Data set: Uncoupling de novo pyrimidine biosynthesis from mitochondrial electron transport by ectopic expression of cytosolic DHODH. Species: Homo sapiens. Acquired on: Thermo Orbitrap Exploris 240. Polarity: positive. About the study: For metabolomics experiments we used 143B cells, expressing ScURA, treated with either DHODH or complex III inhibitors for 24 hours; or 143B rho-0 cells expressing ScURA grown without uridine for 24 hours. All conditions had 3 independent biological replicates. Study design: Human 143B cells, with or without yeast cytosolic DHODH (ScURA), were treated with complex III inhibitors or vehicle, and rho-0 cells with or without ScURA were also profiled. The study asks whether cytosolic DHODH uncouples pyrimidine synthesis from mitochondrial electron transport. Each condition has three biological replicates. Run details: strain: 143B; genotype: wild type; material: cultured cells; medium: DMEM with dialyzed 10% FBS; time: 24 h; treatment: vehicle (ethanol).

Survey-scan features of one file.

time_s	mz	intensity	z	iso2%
978	74.096	3.7e6	-	-
985	194.085	1.8e6	-	-
988	100.076	2.9e6	-	-
988	146.165	1.5e6	-	-
990	74.096	3.3e6	-	-
993	100.076	3.0e6	-	-
993	171.113	1.5e6	-	-
995	176.971	7.1e6	-	-
997	74.096	3.4e6	-	-
998	100.076	2.9e6	-	-
1003	374.917	1.6e6	-	-
1005	74.096	3.4e6	-	-
1005	100.076	2.8e6	-	-
1005	194.085	2.2e6	1	-
1006	176.971	7.1e6	-	-
1006	171.113	1.6e6	-	-
1011	352.935	2.9e6	-	-
1012	100.076	2.9e6	-	-
1013	74.096	3.5e6	-	-
1015	220.935	1.7e6	-	-
1023	212.095	1.3e7	-	-
1023	194.085	2.0e6	-	-
1023	171.113	1.6e6	-	-
1027	212.095	1.1e7	1	-
1028	194.085	2.0e6	-	-
1028	171.113	1.5e6	-	-
1030	74.097	2.9e6	-	-
1032	74.096	3.4e6	-	-
1034	171.113	1.5e6	-	-
1036	198.953	2.0e6	-	-
1037	100.076	2.8e6	-	-
1049	198.953	1.6e6	-	-
1050	176.971	2.8e6	-	-
1053	339.264	1.9e6	1	-
1053	276.196	6.3e6	1	-
1053	171.113	1.6e6	-	-
1056	220.935	1.4e6	-	-
1059	224.165	1.6e6	1	-
1060	208.170	1.9e6	-	-
1060	198.953	1.3e6	-	-
1064	208.170	2.2e6	1	-
1065	171.113	1.5e6	-	-
1068	100.076	2.5e6	-	-
1078	171.113	1.3e6	-	-
1082	100.076	2.4e6	-	-
1095	100.076	2.3e6	-	-
1101	100.076	2.4e6	-	-
1103	100.076	2.4e6	-	-
1162	212.095	1.5e6	-	-
1178	100.076	2.5e6	-	-
1197	212.095	1.3e6	-	-
1199	100.076	2.6e6	-	-
1207	212.095	1.3e6	-	-
1207	100.076	2.7e6	-	-
1222	100.076	2.5e6	-	-
1229	212.095	1.4e6	-	-
1241	212.095	1.4e6	-	-
1256	212.095	1.5e6	-	-
1257	100.076	2.6e6	-	-
1266	100.076	2.6e6	-	-
1287	100.076	2.4e6	-	-
1291	212.095	1.7e6	-	-
1293	100.076	2.6e6	-	-
1294	212.095	1.8e6	-	-
1314	100.076	2.4e6	-	-
1316	212.095	1.9e6	-	-
1324	212.095	2.0e6	-	-
1328	100.076	2.6e6	-	-
1339	100.076	2.4e6	-	-
1343	212.095	2.1e6	-	-
1349	212.095	2.1e6	-	-
1351	100.076	2.7e6	-	-
1357	171.113	1.3e6	-	-
1377	171.113	1.3e6	-	-
